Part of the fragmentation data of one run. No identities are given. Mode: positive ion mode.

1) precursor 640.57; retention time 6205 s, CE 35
data <- data.frame(moz = c(204.98, 214.92, 247.15, 250.36, 282.44, 283.30, 311.27, 333.34, 334.40, 335.34, 342.95, 369.46, 370.49, 377.27, 383.43, 389.40, 390.37, 391.31, 407.86, 408.98, 423.16, 489.40, 503.40, 537.05, 563.25, 564.84, 565.49, 567.29, 581.76, 594.59, 595.75, 605.38, 612.78, 613.60, 622.57, 623.49),
  rel = c(7, 7, 10, 7, 44, 24, 6, 53, 28, 16, 16, 29, 12, 7, 7, 45, 30, 14, 23, 14, 7, 8, 11, 8, 10, 8, 16, 22, 17, 12, 28, 24, 13, 10, 43, 100))

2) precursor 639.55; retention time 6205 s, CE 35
data <- data.frame(moz = c(187.12, 225.31, 247.11, 249.20, 283.41, 299.24, 304.23, 307.82, 311.18, 322.13, 333.32, 341.28, 369.19, 371.30, 373.46, 386.98, 389.20, 406.36, 407.04, 411.46, 429.69, 430.42, 465.85, 535.42, 563.04, 583.59, 602.78, 603.62, 621.33),
  rel = c(5, 5, 6, 8, 4, 3, 3, 3, 5, 3, 5, 5, 24, 27, 6, 14, 84, 9, 37, 6, 6, 3, 3, 6, 7, 6, 10, 9, 100))

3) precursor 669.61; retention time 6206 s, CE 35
data <- data.frame(moz = c(283.29, 293.48, 297.13, 310.35, 311.44, 355.28, 379.26, 384.59, 391.28, 407.10, 421.51, 453.48, 461.39, 472.40, 521.39, 529.55, 531.25, 560.64, 575.65, 581.64, 595.42, 609.36, 615.32, 616.34, 622.71, 623.63, 624.59, 627.55, 633.37, 634.49, 635.15, 637.70, 642.51, 650.83, 651.53, 654.68),
  rel = c(20, 10, 11, 81, 35, 8, 10, 7, 9, 9, 20, 8, 11, 7, 13, 9, 8, 8, 20, 17, 14, 14, 10, 11, 69, 49, 13, 14, 30, 8, 9, 14, 17, 79, 100, 8))

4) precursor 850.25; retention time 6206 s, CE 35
data <- data.frame(moz = c(254.36, 261.40, 281.44, 282.38, 327.30, 346.35, 389.67, 397.41, 441.14, 464.12, 497.42, 517.28, 519.58, 569.89, 616.91, 635.30, 636.31, 657.68, 671.64, 735.18, 769.79, 770.86, 790.57, 831.87, 833.02, 849.96),
  rel = c(7, 6, 23, 32, 4, 5, 6, 8, 5, 5, 5, 16, 43, 5, 9, 7, 12, 5, 3, 5, 10, 4, 3, 100, 33, 10))

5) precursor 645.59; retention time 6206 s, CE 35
data <- data.frame(moz = c(181.20, 194.91, 197.11, 233.35, 241.28, 244.42, 265.38, 310.63, 335.43, 336.45, 337.51, 338.45, 354.93, 397.07, 407.46, 413.23, 420.61, 425.16, 433.32, 459.52, 463.26, 501.31, 510.31, 541.65, 549.67, 557.50, 560.95, 569.36, 573.62, 587.39, 589.43, 599.71, 603.61, 627.40, 628.02, 645.20),
  rel = c(8, 14, 13, 11, 7, 9, 10, 25, 23, 17, 24, 33, 14, 7, 11, 17, 12, 10, 9, 9, 23, 13, 11, 13, 11, 11, 7, 8, 13, 26, 9, 31, 14, 100, 8, 13))

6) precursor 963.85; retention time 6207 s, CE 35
data <- data.frame(moz = c(373.20, 374.22, 391.10, 429.20, 430.50, 625.43, 626.47, 642.32, 642.94, 643.84, 665.62, 890.01, 890.80),
  rel = c(10, 5, 6, 5, 4, 100, 52, 11, 41, 11, 4, 11, 7))

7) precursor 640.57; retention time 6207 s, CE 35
data <- data.frame(moz = c(186.79, 234.98, 247.23, 262.07, 282.34, 283.30, 284.83, 303.19, 311.22, 333.44, 335.52, 336.73, 349.51, 369.25, 370.21, 371.26, 372.27, 389.44, 390.26, 391.27, 409.17, 412.60, 419.51, 433.11, 455.57, 543.36, 553.61, 565.07, 577.65, 578.58, 595.58, 596.26, 607.46, 613.75, 622.68, 623.51),
  rel = c(14, 11, 18, 9, 53, 47, 8, 8, 14, 53, 23, 30, 10, 17, 8, 35, 8, 28, 32, 31, 13, 11, 9, 12, 12, 20, 22, 23, 8, 9, 88, 9, 10, 23, 35, 100))

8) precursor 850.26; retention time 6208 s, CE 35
data <- data.frame(moz = c(253.38, 255.48, 282.27, 309.47, 354.44, 396.98, 403.35, 486.15, 496.54, 519.60, 548.50, 568.73, 592.24, 594.74, 597.17, 625.65, 635.41, 636.40, 647.16, 749.86, 769.63, 786.63, 791.58, 803.85, 805.42, 813.88, 819.70, 831.72, 832.42, 833.24, 849.86),
  rel = c(7, 5, 36, 4, 4, 4, 5, 4, 3, 16, 4, 4, 8, 7, 3, 9, 9, 4, 6, 9, 10, 3, 6, 8, 9, 6, 9, 100, 51, 19, 11))

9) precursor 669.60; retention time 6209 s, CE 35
data <- data.frame(moz = c(219.39, 287.26, 310.32, 311.40, 327.16, 352.39, 353.39, 372.58, 390.31, 406.89, 411.43, 417.49, 465.50, 487.61, 496.41, 503.59, 511.44, 558.66, 567.18, 575.66, 583.52, 588.43, 595.12, 606.12, 610.06, 613.38, 615.34, 622.77, 623.58, 624.52, 627.64, 637.33, 644.62, 650.69, 651.56, 669.91),
  rel = c(10, 15, 79, 36, 16, 13, 16, 9, 14, 12, 14, 23, 13, 21, 10, 17, 19, 20, 15, 11, 17, 19, 26, 12, 11, 32, 14, 59, 30, 16, 60, 11, 29, 22, 100, 32))

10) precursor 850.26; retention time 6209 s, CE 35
data <- data.frame(moz = c(305.40, 306.36, 321.40, 378.30, 401.39, 420.06, 439.53, 444.51, 449.08, 503.64, 511.51, 521.31, 524.72, 526.27, 545.67, 561.34, 584.54, 587.11, 596.84, 603.69, 658.79, 669.16, 679.52, 721.86, 723.98, 769.64, 771.89, 775.31, 777.84, 791.39, 793.76, 795.66, 815.53, 819.89, 833.67, 835.30),
  rel = c(13, 8, 9, 18, 13, 11, 14, 11, 40, 28, 15, 35, 7, 24, 27, 15, 11, 18, 14, 33, 10, 24, 25, 12, 7, 21, 16, 44, 18, 11, 10, 17, 10, 14, 100, 10))

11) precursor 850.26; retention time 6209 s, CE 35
data <- data.frame(moz = c(252.32, 277.41, 281.39, 282.30, 308.73, 328.53, 329.78, 338.20, 490.38, 497.75, 498.51, 508.31, 519.57, 520.82, 569.71, 573.96, 585.38, 598.35, 642.34, 675.61, 709.69, 713.79, 719.73, 729.08, 754.88, 759.63, 764.64, 770.93, 776.53, 804.52, 815.76, 819.40, 832.25, 832.91, 833.88, 834.99),
  rel = c(11, 25, 58, 61, 7, 22, 30, 8, 22, 22, 23, 8, 13, 29, 19, 15, 24, 20, 9, 15, 13, 15, 12, 9, 10, 24, 12, 34, 8, 8, 10, 22, 28, 100, 50, 22))

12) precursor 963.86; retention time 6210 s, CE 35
data <- data.frame(moz = c(373.25, 625.53, 642.43, 643.21, 665.72, 889.98),
  rel = c(7, 100, 9, 29, 3, 11))

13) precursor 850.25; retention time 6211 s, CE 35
data <- data.frame(moz = c(254.36, 282.27, 283.34, 311.12, 370.90, 464.78, 502.94, 539.56, 551.50, 568.72, 570.13, 576.86, 584.33, 596.74, 613.84, 618.17, 692.52, 707.69, 723.39, 730.61, 741.82, 766.01, 769.45, 770.68, 787.83, 789.79, 791.38, 808.03, 815.51, 832.84, 833.65, 834.78),
  rel = c(4, 5, 10, 4, 4, 7, 3, 8, 4, 5, 5, 12, 5, 4, 11, 4, 5, 5, 5, 7, 6, 4, 6, 7, 6, 6, 13, 5, 15, 100, 24, 5))

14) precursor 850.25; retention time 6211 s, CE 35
data <- data.frame(moz = c(281.38, 282.58, 283.31, 284.78, 287.22, 376.08, 381.26, 423.39, 439.06, 449.51, 475.38, 493.35, 520.52, 547.26, 549.45, 580.55, 598.21, 599.35, 600.49, 608.99, 642.53, 644.79, 656.86, 657.49, 666.19, 719.66, 735.65, 765.14, 778.47, 805.67, 806.49, 807.93, 815.90, 833.61, 834.77, 835.48),
  rel = c(12, 22, 11, 7, 15, 8, 8, 6, 11, 8, 6, 11, 17, 11, 10, 7, 20, 10, 7, 13, 9, 13, 22, 10, 6, 38, 11, 5, 5, 8, 15, 30, 6, 100, 36, 14))

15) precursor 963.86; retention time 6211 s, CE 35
data <- data.frame(moz = c(338.47, 373.36, 429.30, 625.54, 642.71, 643.52, 666.14, 889.95, 944.91, 945.73),
  rel = c(3, 8, 8, 100, 61, 4, 7, 20, 4, 5))

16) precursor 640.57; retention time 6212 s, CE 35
data <- data.frame(moz = c(192.92, 277.41, 282.27, 283.37, 313.39, 331.32, 333.50, 334.39, 335.36, 341.47, 351.33, 371.98, 386.89, 388.44, 389.41, 390.42, 391.35, 407.15, 408.76, 413.30, 417.59, 428.38, 455.21, 563.46, 565.21, 566.81, 581.57, 594.71, 595.76, 598.77, 605.63, 611.32, 613.30, 622.69, 623.62, 624.91),
  rel = c(6, 6, 34, 23, 12, 7, 61, 6, 38, 9, 5, 16, 9, 10, 14, 10, 15, 12, 9, 5, 6, 5, 10, 7, 18, 11, 8, 26, 66, 6, 7, 6, 11, 54, 100, 7))

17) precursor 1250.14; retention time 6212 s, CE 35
data <- data.frame(moz = c(402.11, 440.02, 477.52, 493.23, 511.38, 729.49, 741.51, 743.40, 760.52, 761.49, 788.45, 887.58, 892.91, 910.84, 981.76, 995.71, 996.55, 998.26, 1013.45, 1019.25, 1146.99, 1205.27, 1213.77, 1231.37, 1234.02, 1250.02),
  rel = c(6, 5, 4, 4, 13, 8, 3, 12, 7, 4, 5, 5, 7, 7, 79, 84, 16, 15, 12, 9, 3, 6, 5, 4, 100, 42))

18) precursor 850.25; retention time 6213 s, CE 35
data <- data.frame(moz = c(281.32, 282.36, 283.40, 310.60, 354.40, 478.21, 520.03, 520.69, 525.31, 529.33, 533.55, 542.98, 545.28, 568.21, 576.60, 597.81, 637.43, 667.72, 689.85, 704.16, 707.28, 734.86, 735.87, 741.51, 769.38, 770.85, 775.70, 777.50, 790.60, 791.51, 805.47, 809.49, 814.77, 832.72, 833.43, 834.08),
  rel = c(42, 23, 6, 7, 10, 14, 11, 15, 14, 11, 8, 13, 8, 7, 6, 12, 9, 16, 7, 12, 9, 6, 18, 6, 8, 33, 5, 12, 12, 10, 20, 7, 7, 100, 68, 13))

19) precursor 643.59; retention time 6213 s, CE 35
data <- data.frame(moz = c(199.18, 212.32, 245.56, 253.40, 254.20, 304.30, 309.46, 310.33, 313.42, 335.53, 336.32, 337.44, 343.69, 350.10, 361.28, 364.47, 372.36, 376.22, 424.56, 433.66, 459.33, 505.72, 525.04, 552.65, 553.41, 559.45, 568.48, 570.66, 581.17, 582.44, 591.47, 597.93, 609.56, 626.43, 627.36, 643.79),
  rel = c(5, 6, 7, 5, 11, 11, 19, 8, 6, 51, 47, 24, 11, 8, 7, 5, 15, 5, 10, 11, 10, 6, 6, 5, 5, 5, 6, 5, 5, 8, 12, 7, 17, 100, 11, 6))

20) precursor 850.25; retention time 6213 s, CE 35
data <- data.frame(moz = c(281.46, 282.66, 297.30, 319.43, 321.09, 354.84, 413.32, 424.28, 472.69, 477.28, 493.37, 520.89, 521.53, 595.70, 597.56, 618.03, 621.36, 625.33, 625.97, 653.53, 655.38, 667.84, 669.27, 736.17, 737.76, 738.92, 739.53, 744.68, 764.68, 770.68, 791.84, 792.62, 793.78, 797.84, 805.34, 833.93),
  rel = c(8, 10, 9, 10, 13, 19, 6, 7, 16, 10, 26, 15, 24, 8, 16, 8, 14, 26, 24, 12, 7, 12, 13, 6, 8, 11, 10, 7, 14, 29, 12, 10, 10, 24, 28, 100))

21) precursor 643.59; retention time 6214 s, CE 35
data <- data.frame(moz = c(210.15, 327.47, 335.55, 336.61, 337.34, 343.24, 363.33, 373.17, 381.12, 394.47, 399.46, 437.18, 445.48, 455.20, 513.58, 514.32, 515.14, 529.56, 531.25, 541.63, 547.36, 555.89, 557.41, 571.14, 577.42, 585.46, 587.22, 589.26, 597.25, 599.43, 601.43, 603.73, 604.56, 609.71, 627.48, 628.90),
  rel = c(5, 5, 22, 14, 19, 6, 10, 11, 8, 8, 13, 6, 21, 6, 7, 8, 6, 5, 7, 10, 6, 14, 5, 7, 7, 11, 17, 7, 6, 37, 8, 6, 6, 18, 100, 5))

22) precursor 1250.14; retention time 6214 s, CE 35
data <- data.frame(moz = c(507.06, 716.29, 729.20, 730.58, 742.99, 743.59, 765.49, 855.39, 946.60, 981.75, 995.47, 996.91, 1013.37, 1014.24, 1021.73, 1118.04, 1216.00, 1221.21, 1231.96, 1233.59, 1234.20, 1249.90),
  rel = c(4, 4, 5, 9, 6, 35, 6, 5, 3, 75, 52, 6, 9, 3, 8, 4, 4, 3, 7, 100, 45, 29))

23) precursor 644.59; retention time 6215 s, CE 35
data <- data.frame(moz = c(220.93, 226.16, 256.58, 280.26, 301.23, 310.33, 330.23, 335.47, 336.40, 337.50, 347.31, 372.46, 377.03, 385.32, 442.36, 456.28, 459.42, 467.58, 480.36, 483.72, 516.44, 528.35, 570.36, 574.68, 584.55, 590.95, 598.82, 599.65, 608.64, 616.66, 626.01, 626.62, 627.43, 628.08, 640.45, 644.62),
  rel = c(11, 7, 10, 10, 8, 10, 14, 91, 87, 25, 8, 13, 7, 7, 7, 8, 9, 6, 6, 7, 8, 9, 8, 9, 31, 12, 9, 13, 13, 25, 19, 100, 20, 7, 6, 17))

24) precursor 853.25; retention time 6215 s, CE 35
data <- data.frame(moz = c(282.36, 338.16, 370.71, 373.43, 429.47, 524.06, 533.32, 547.26, 565.69, 567.00, 598.14, 600.50, 617.92, 621.26, 625.52, 626.52, 627.58, 662.57, 685.40, 701.80, 708.66, 721.70, 734.62, 746.68, 756.04, 763.58, 773.99, 778.32, 793.96, 794.90, 795.72, 806.59, 816.75, 834.72, 835.54, 837.40),
  rel = c(37, 13, 13, 15, 13, 17, 17, 22, 19, 23, 10, 19, 19, 12, 23, 26, 13, 46, 25, 12, 16, 14, 17, 12, 19, 16, 36, 24, 17, 16, 13, 12, 33, 100, 34, 15))

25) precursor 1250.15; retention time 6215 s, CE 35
data <- data.frame(moz = c(491.55, 492.49, 602.10, 729.37, 743.43, 745.19, 761.28, 842.70, 981.71, 995.66, 996.72, 997.91, 1013.49, 1021.23, 1036.32, 1064.67, 1231.23, 1233.76, 1234.58, 1249.99),
  rel = c(5, 3, 15, 24, 51, 7, 5, 4, 58, 63, 6, 6, 16, 3, 9, 4, 16, 100, 14, 27))

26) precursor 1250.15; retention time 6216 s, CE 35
data <- data.frame(moz = c(743.53, 981.62, 995.68, 1013.69, 1233.85),
  rel = c(11, 27, 57, 5, 100))

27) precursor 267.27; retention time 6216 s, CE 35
data <- data.frame(moz = c(76.95, 80.81, 82.97, 94.93, 96.94, 109.03, 110.93, 120.64, 123.05, 136.95, 150.97, 152.98, 157.32, 165.04, 169.00, 179.09, 182.18, 185.14, 192.41, 209.10, 221.00, 231.18, 238.82, 249.19, 250.99, 251.93),
  rel = c(5, 7, 13, 27, 32, 39, 10, 7, 20, 18, 11, 9, 4, 13, 14, 8, 5, 6, 5, 24, 16, 4, 4, 100, 43, 13))

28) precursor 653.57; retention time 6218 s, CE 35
data <- data.frame(moz = c(187.13, 190.97, 201.01, 204.96, 214.96, 219.07, 229.19, 233.01, 259.07, 285.09, 289.30, 299.22, 301.29, 313.28, 319.50, 323.51, 327.26, 333.30, 341.24, 351.34, 355.24, 359.20, 369.22, 370.33, 371.18, 373.19, 381.27, 383.31, 388.97, 401.24, 407.05, 589.83, 617.57, 634.64, 635.52),
  rel = c(5, 6, 22, 7, 8, 6, 7, 6, 5, 4, 6, 4, 5, 8, 3, 4, 7, 7, 8, 5, 12, 4, 12, 3, 11, 8, 4, 100, 9, 31, 4, 3, 8, 22, 44))

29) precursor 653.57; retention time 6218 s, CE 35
data <- data.frame(moz = c(187.06, 201.09, 205.05, 215.14, 219.02, 229.04, 233.17, 257.00, 299.28, 317.30, 323.19, 333.28, 334.36, 341.30, 342.28, 350.87, 355.32, 359.10, 369.16, 371.35, 372.77, 373.44, 381.31, 383.31, 384.33, 389.24, 390.30, 401.13, 402.21, 406.99, 425.20, 471.57, 591.39, 618.93, 635.72, 636.70),
  rel = c(9, 15, 11, 27, 11, 12, 4, 5, 4, 5, 5, 6, 5, 8, 8, 8, 14, 6, 18, 10, 8, 5, 4, 100, 35, 22, 4, 24, 10, 12, 5, 6, 6, 6, 11, 12))

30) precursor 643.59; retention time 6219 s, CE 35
data <- data.frame(moz = c(211.10, 216.07, 281.03, 308.28, 335.34, 336.30, 337.38, 353.15, 405.97, 429.14, 450.65, 458.84, 460.45, 485.54, 492.25, 500.65, 521.40, 523.62, 524.47, 540.14, 551.04, 556.53, 562.62, 570.37, 573.25, 579.59, 585.66, 592.97, 599.23, 602.29, 608.21, 608.83, 626.65, 627.57, 629.39, 640.39),
  rel = c(7, 7, 7, 19, 79, 59, 21, 10, 12, 10, 9, 8, 7, 10, 9, 8, 10, 9, 6, 6, 6, 12, 12, 26, 14, 6, 8, 6, 7, 8, 18, 7, 100, 28, 9, 16))

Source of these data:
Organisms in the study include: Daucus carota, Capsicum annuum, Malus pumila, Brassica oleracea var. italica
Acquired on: LTQ-FT (Thermo Fisher Scientific)
Run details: tissue: peeled fruit; organism: Citrus unshiu; isolate: KDRI2022_SE62_KP010
Study: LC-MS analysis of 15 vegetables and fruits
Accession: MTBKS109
